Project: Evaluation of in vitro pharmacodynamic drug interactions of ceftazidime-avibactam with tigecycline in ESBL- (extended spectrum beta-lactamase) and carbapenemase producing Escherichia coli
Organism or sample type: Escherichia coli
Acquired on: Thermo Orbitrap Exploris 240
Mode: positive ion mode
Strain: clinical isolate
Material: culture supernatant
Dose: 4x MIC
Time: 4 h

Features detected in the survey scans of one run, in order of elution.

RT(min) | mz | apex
0.75 | 270.2425 | 6.0e5
0.75 | 453.1671 | 5.9e5
0.75 | 703.2126 | 5.8e5
0.77 | 280.2632 | 4.5e6
0.77 | 268.2269 | 2.0e6
0.77 | 432.2378 | 1.9e6
0.77 | 312.2530 | 1.4e6
0.77 | 336.2505 | 8.4e5
0.77 | 171.1378 | 7.0e5
0.77 | 334.2349 | 6.8e5
0.77 | 263.2367 | 6.1e5
0.77 | 322.1580 | 5.8e5
0.78 | 387.1928 | 4.8e6
0.78 | 294.2425 | 2.6e6
0.78 | 313.2483 | 2.4e6
0.78 | 298.2737 | 2.0e6
0.78 | 292.2269 | 1.1e6
0.78 | 314.2687 | 9.7e5
0.78 | 310.2374 | 8.6e5
0.78 | 252.2320 | 7.9e5
0.78 | 338.2664 | 5.6e5
0.80 | 299.2326 | 3.3e6
0.80 | 347.2326 | 1.9e6
0.80 | 309.2269 | 1.4e6
0.80 | 338.2605 | 1.0e6
0.80 | 298.3465 | 9.7e5
0.80 | 316.2843 | 8.9e5
0.80 | 278.2475 | 6.8e5
0.80 | 384.2856 | 5.6e5
0.80 | 343.2224 | 5.4e5
0.80 | 440.2751 | 5.0e5
0.81 | 370.2698 | 5.9e6
0.81 | 327.1912 | 2.3e6
0.81 | 333.2169 | 2.1e6
0.81 | 340.3934 | 1.8e6
0.81 | 380.2541 | 8.6e5
0.81 | 346.3100 | 7.9e5
0.81 | 186.1487 | 7.4e5
0.81 | 285.2170 | 7.3e5
0.81 | 242.2841 | 7.1e5
0.81 | 315.1910 | 6.6e5
0.83 | 356.2542 | 5.2e6
0.83 | 318.2789 | 3.8e6
0.83 | 297.2170 | 3.6e6
0.83 | 305.1857 | 3.2e6
0.83 | 453.3069 | 3.1e6
0.83 | 363.2276 | 2.3e6
0.83 | 368.2540 | 2.3e6
0.83 | 331.2011 | 1.7e6
0.83 | 320.2945 | 1.5e6
0.83 | 398.2283 | 1.3e6
0.83 | 181.1334 | 1.1e6
0.83 | 430.3888 | 9.4e5
0.83 | 352.2230 | 9.0e5
0.83 | 402.2381 | 8.1e5
0.84 | 271.2015 | 5.0e6
0.84 | 489.3067 | 4.9e6
0.84 | 213.1596 | 4.4e6
0.84 | 344.2279 | 2.8e6
0.84 | 552.3387 | 2.6e6
0.84 | 354.2385 | 2.5e6
0.84 | 520.3322 | 2.3e6
0.84 | 505.3016 | 2.1e6
0.84 | 158.1174 | 1.6e6
0.84 | 261.1596 | 1.4e6
0.84 | 608.3845 | 1.4e6
0.84 | 301.2119 | 1.0e6
0.84 | 402.3575 | 9.8e5
0.84 | 569.3145 | 9.0e5
0.84 | 358.3677 | 9.0e5
0.84 | 287.1962 | 8.8e5
0.84 | 381.2147 | 8.1e5
0.84 | 425.2756 | 6.0e5
0.84 | 414.2596 | 5.6e5
0.84 | 438.2383 | 5.4e5
0.84 | 344.2413 | 5.1e5
0.86 | 257.1858 | 3.9e6
0.86 | 392.2541 | 3.6e6
0.86 | 229.1003 | 2.1e6
0.86 | 324.1915 | 1.5e6
0.86 | 423.2600 | 1.5e6
0.86 | 219.2146 | 1.4e6
0.86 | 498.3030 | 1.3e6
0.86 | 511.2869 | 1.2e6
0.86 | 442.2657 | 1.1e6
0.86 | 429.2705 | 1.1e6
0.86 | 489.2369 | 1.1e6
0.86 | 553.8007 | 1.0e6
0.86 | 193.1697 | 9.8e5
0.86 | 582.3246 | 8.7e5
0.86 | 359.1810 | 8.5e5
0.86 | 612.3343 | 8.3e5
0.86 | 417.2164 | 8.2e5
0.86 | 283.1748 | 8.0e5
0.86 | 460.2634 | 7.5e5
0.86 | 247.1439 | 6.5e5
0.86 | 365.1569 | 5.1e5
0.87 | 454.2655 | 7.0e5
0.87 | 561.7981 | 6.0e5
0.87 | 349.1829 | 5.9e5
0.89 | 303.2137 | 1.3e6
0.89 | 376.2551 | 1.2e6
0.90 | 571.4172 | 5.7e5
0.92 | 497.2713 | 2.6e6
0.92 | 374.2283 | 1.7e6
0.92 | 527.2818 | 1.0e6
0.92 | 291.1701 | 8.2e5
0.92 | 378.2133 | 7.5e5
0.92 | 179.1541 | 7.1e5
0.92 | 519.2534 | 6.0e5
0.92 | 165.1384 | 5.8e5
0.92 | 261.1268 | 5.3e5
0.94 | 415.2548 | 3.3e6
0.94 | 227.1389 | 3.0e6
0.94 | 463.2887 | 2.8e6
0.94 | 411.2599 | 2.0e6
0.94 | 270.1923 | 1.9e6
0.94 | 479.2625 | 1.5e6
0.94 | 364.1839 | 1.4e6
0.94 | 371.2284 | 1.2e6
0.94 | 440.2500 | 1.1e6
0.94 | 328.1866 | 8.3e5
0.94 | 433.2425 | 6.7e5
0.94 | 243.1490 | 6.1e5
0.94 | 380.1579 | 6.0e5
0.95 | 213.1232 | 1.3e6
0.95 | 321.1806 | 9.8e5
0.95 | 225.1232 | 8.1e5
0.95 | 443.2497 | 6.3e5
0.95 | 243.1702 | 5.1e5
0.97 | 376.1863 | 3.0e6
0.97 | 255.1701 | 2.8e6
0.97 | 261.1230 | 1.6e6
0.97 | 340.1864 | 1.4e6
0.97 | 259.1650 | 1.3e6
0.97 | 360.1917 | 9.6e5
0.97 | 178.1337 | 7.0e5
0.97 | 243.1894 | 5.9e5
0.97 | 169.0970 | 5.6e5
0.98 | 485.2602 | 2.2e6
0.98 | 584.3282 | 1.5e6
0.98 | 360.1584 | 9.6e5
0.98 | 247.1109 | 7.9e5
1.00 | 366.2359 | 5.9e6
1.00 | 683.4691 | 4.7e6
1.00 | 382.2099 | 3.7e6
1.00 | 782.5374 | 3.2e6
1.00 | 471.2445 | 2.4e6
1.00 | 709.4824 | 2.3e6
1.00 | 479.2971 | 1.9e6
1.00 | 754.5058 | 1.6e6
1.00 | 707.4667 | 1.6e6
1.00 | 441.2972 | 1.6e6
1.00 | 780.5213 | 1.3e6
1.00 | 428.2947 | 1.2e6
1.00 | 151.1228 | 1.1e6
1.00 | 449.2731 | 9.2e5
1.00 | 412.2228 | 7.7e5
1.00 | 585.4328 | 7.5e5
1.00 | 343.2357 | 7.1e5
1.00 | 201.1232 | 6.6e5
1.00 | 300.1551 | 5.4e5
1.00 | 406.1970 | 5.1e5
1.00 | 189.1020 | 5.1e5
1.00 | 675.4640 | 5.1e5
1.01 | 669.4535 | 6.2e6
1.01 | 588.4321 | 5.3e6
1.01 | 289.1542 | 4.1e6
1.01 | 510.3280 | 3.9e6
1.01 | 242.1861 | 3.7e6
1.01 | 332.2177 | 3.7e6
1.01 | 586.3802 | 3.6e6
1.01 | 657.4538 | 3.6e6
1.01 | 659.4696 | 3.2e6
1.01 | 330.2383 | 3.0e6
1.01 | 191.1541 | 2.5e6
1.01 | 376.2228 | 2.4e6
1.01 | 181.0970 | 2.3e6
1.01 | 461.2730 | 2.0e6
1.01 | 414.2791 | 2.0e6
1.01 | 364.2202 | 1.9e6
1.01 | 380.1943 | 1.5e6
1.01 | 693.4511 | 1.4e6
1.01 | 505.3016 | 1.3e6
1.01 | 185.1647 | 1.2e6
1.01 | 316.1288 | 1.1e6
1.01 | 477.2468 | 1.1e6
1.01 | 445.3015 | 1.1e6
1.01 | 766.5061 | 1.0e6
1.01 | 740.4903 | 9.3e5
1.01 | 610.3550 | 9.1e5
1.01 | 211.1075 | 6.9e5
1.01 | 172.0967 | 6.8e5
1.01 | 548.2835 | 6.7e5
1.01 | 691.4355 | 6.5e5
1.01 | 295.1108 | 6.3e5
1.01 | 201.1595 | 6.3e5
1.01 | 622.4165 | 6.1e5
1.01 | 414.2345 | 5.9e5
1.01 | 719.4685 | 5.9e5
1.01 | 397.2442 | 5.7e5
1.01 | 228.4172 | 5.7e5
1.01 | 169.1333 | 5.6e5
1.01 | 183.1126 | 5.6e5
1.01 | 441.2341 | 5.5e5
1.01 | 329.2198 | 5.3e5
1.01 | 378.2385 | 5.2e5
1.01 | 620.3641 | 5.2e5
1.01 | 586.4165 | 4.9e5
1.03 | 655.4378 | 3.6e6
1.03 | 199.1075 | 3.5e6
1.03 | 394.2333 | 2.2e6
1.03 | 360.2126 | 2.2e6
1.03 | 532.3098 | 1.4e6
1.03 | 366.1786 | 1.4e6
1.03 | 489.2736 | 1.2e6
1.03 | 408.2491 | 8.8e5
1.03 | 337.2230 | 7.7e5
1.03 | 435.2574 | 7.3e5
1.03 | 246.1826 | 6.5e5
1.03 | 679.4364 | 6.1e5
1.03 | 103.1228 | 5.4e5
1.03 | 677.4201 | 5.2e5
1.03 | 659.4330 | 5.1e5
1.04 | 326.2071 | 4.1e6
1.04 | 314.2071 | 3.9e6
1.04 | 643.4379 | 3.7e6
1.04 | 199.1439 | 2.3e6
1.04 | 350.2046 | 2.1e6
1.04 | 560.4011 | 2.0e6
1.04 | 318.2020 | 1.5e6
1.04 | 572.4010 | 1.2e6
1.04 | 681.4512 | 1.1e6
1.04 | 631.4380 | 9.3e5
1.04 | 515.3266 | 7.4e5
1.04 | 641.4224 | 6.4e5
1.04 | 653.4208 | 6.1e5
1.04 | 302.2071 | 5.9e5
1.04 | 268.1290 | 5.3e5
1.06 | 354.1786 | 1.6e6
1.06 | 171.1490 | 1.1e6
1.06 | 665.4199 | 7.7e5
1.06 | 263.1423 | 7.6e5
1.07 | 338.2046 | 2.2e6
1.07 | 336.1916 | 1.5e6
1.07 | 104.0705 | 1.3e6
1.07 | 354.1995 | 4.9e5
1.12 | 544.3699 | 7.9e5
1.13 | 72.0806 | 2.6e6
1.13 | 88.1119 | 7.5e5
1.15 | 166.0860 | 4.8e6
1.20 | 155.0813 | 1.6e6
1.29 | 226.1549 | 6.7e5
1.41 | 304.2995 | 3.4e6
1.43 | 354.2384 | 9.1e5
1.43 | 347.2326 | 6.5e5
1.43 | 144.9820 | 6.0e5
1.43 | 333.2165 | 5.2e5
1.44 | 315.2275 | 9.7e5
1.46 | 340.2227 | 5.9e6
1.46 | 370.2697 | 2.1e6
1.46 | 341.2068 | 6.6e5
1.47 | 297.2169 | 2.0e6
1.47 | 380.2541 | 6.0e5
1.47 | 283.2013 | 5.7e5
1.49 | 301.2118 | 2.9e6
1.49 | 327.1911 | 1.3e6
1.49 | 388.2538 | 9.9e5
1.49 | 432.2799 | 9.6e5
1.49 | 476.3061 | 7.5e5
1.49 | 520.3322 | 6.0e5
1.49 | 400.2803 | 5.6e5
1.50 | 154.0861 | 5.4e6
1.50 | 282.1809 | 1.8e6
1.50 | 252.1474 | 8.9e5
1.50 | 344.2277 | 7.7e5
1.50 | 398.2282 | 5.6e5
1.50 | 409.1832 | 5.2e5
1.50 | 283.1748 | 5.1e5
1.52 | 356.2541 | 3.4e6
1.52 | 195.1126 | 2.0e6
1.52 | 365.1856 | 1.7e6
1.52 | 305.3029 | 7.9e5
1.53 | 144.1017 | 4.7e6
1.53 | 325.1754 | 2.1e6
1.53 | 467.3224 | 1.3e6
1.53 | 112.1119 | 7.8e5
1.53 | 386.2647 | 7.4e5
1.53 | 147.1126 | 7.4e5
1.53 | 315.1735 | 5.2e5
1.55 | 331.2013 | 4.6e6
1.55 | 368.2540 | 3.8e6
1.55 | 287.1962 | 3.3e6
1.55 | 239.1488 | 1.0e6
1.55 | 349.2119 | 1.0e6
1.55 | 268.1653 | 9.9e5
1.55 | 335.1962 | 7.3e5
1.55 | 339.1701 | 5.7e5
1.56 | 192.1017 | 6.2e6
1.56 | 213.1232 | 5.6e6
1.56 | 191.1541 | 4.4e6
1.56 | 243.1701 | 3.5e6
1.56 | 261.1230 | 3.4e6
1.56 | 323.1421 | 2.5e6
1.56 | 273.1807 | 2.4e6
1.56 | 165.1384 | 2.2e6
1.56 | 177.1385 | 2.1e6
1.56 | 202.0861 | 2.0e6
1.56 | 363.2276 | 1.9e6
1.56 | 453.3067 | 1.9e6
1.56 | 311.1598 | 1.8e6
1.56 | 294.1809 | 1.7e6
1.56 | 358.2334 | 1.7e6
1.56 | 370.2334 | 1.3e6
1.56 | 316.1652 | 1.2e6
1.56 | 181.1334 | 1.2e6
1.56 | 372.2491 | 1.0e6
1.56 | 402.2384 | 9.8e5
1.56 | 397.2117 | 9.3e5
1.56 | 338.2065 | 8.5e5
1.56 | 195.1225 | 8.3e5
1.56 | 167.0813 | 7.9e5
1.56 | 277.1544 | 7.7e5
1.56 | 384.2490 | 7.4e5
1.56 | 392.2155 | 7.0e5
1.56 | 326.1532 | 6.5e5
1.56 | 179.1541 | 6.3e5
1.56 | 358.3676 | 6.0e5
1.56 | 253.1542 | 5.6e5
1.56 | 269.1857 | 5.2e5
1.56 | 299.1598 | 5.0e5
1.56 | 352.2227 | 5.0e5
1.56 | 285.1442 | 4.9e5
1.58 | 178.0683 | 5.4e6
1.58 | 274.2738 | 3.1e6
1.58 | 163.1228 | 1.2e6
1.58 | 239.1389 | 1.1e6
1.58 | 187.1228 | 9.5e5
1.58 | 319.1685 | 6.8e5
1.58 | 148.1119 | 5.1e5
1.59 | 178.1337 | 4.1e6
1.59 | 230.2476 | 1.5e6
1.61 | 246.2426 | 6.0e6
1.61 | 373.1966 | 1.1e6
1.61 | 171.1127 | 8.2e5
1.61 | 86.0599 | 6.6e5
1.63 | 280.1653 | 1.6e6
1.63 | 243.1490 | 1.6e6
1.63 | 686.3979 | 6.7e5
1.64 | 603.3592 | 2.2e6
1.64 | 381.1632 | 1.4e6
1.64 | 494.8112 | 1.2e6
1.64 | 397.1369 | 9.6e5
1.64 | 341.1705 | 9.1e5
1.64 | 589.3442 | 5.0e5
1.66 | 271.1650 | 3.5e6
1.66 | 329.2069 | 2.7e6
1.66 | 243.1702 | 2.4e6
1.66 | 515.3434 | 1.2e6
1.66 | 359.2174 | 1.1e6
1.66 | 501.3279 | 1.1e6
1.66 | 279.1323 | 9.5e5
1.66 | 297.1806 | 6.6e5
1.66 | 309.1209 | 6.4e5
1.66 | 501.2914 | 5.5e5
1.67 | 257.1494 | 4.5e6
1.67 | 416.2389 | 2.3e6
1.67 | 414.2596 | 1.4e6
1.67 | 402.2384 | 1.3e6
1.67 | 420.2491 | 8.3e5
1.67 | 388.2228 | 7.9e5
1.67 | 228.1229 | 7.5e5
1.67 | 455.2861 | 5.5e5
1.69 | 225.1232 | 6.5e6
1.69 | 291.1336 | 6.2e6
1.69 | 386.2283 | 6.2e6
1.69 | 552.3386 | 4.3e6
1.69 | 315.1912 | 3.9e6
1.69 | 344.2178 | 3.8e6
1.69 | 261.0902 | 3.8e6
1.69 | 370.1969 | 3.7e6
1.69 | 343.1863 | 3.5e6
1.69 | 338.2072 | 3.4e6
1.69 | 298.1183 | 3.3e6
1.69 | 301.1756 | 3.0e6
1.69 | 330.2021 | 3.0e6
1.69 | 600.3601 | 2.6e6
1.69 | 208.0967 | 2.6e6
1.69 | 293.1491 | 2.6e6
1.69 | 158.1174 | 2.5e6
1.69 | 349.1756 | 2.4e6
1.69 | 326.1707 | 2.4e6
1.69 | 288.1915 | 2.2e6
1.69 | 337.1755 | 2.1e6
1.69 | 372.2128 | 2.0e6
1.69 | 402.2234 | 2.0e6
1.69 | 312.1916 | 2.0e6
1.69 | 313.1756 | 1.9e6
1.69 | 346.1759 | 1.9e6
1.69 | 329.1705 | 1.9e6
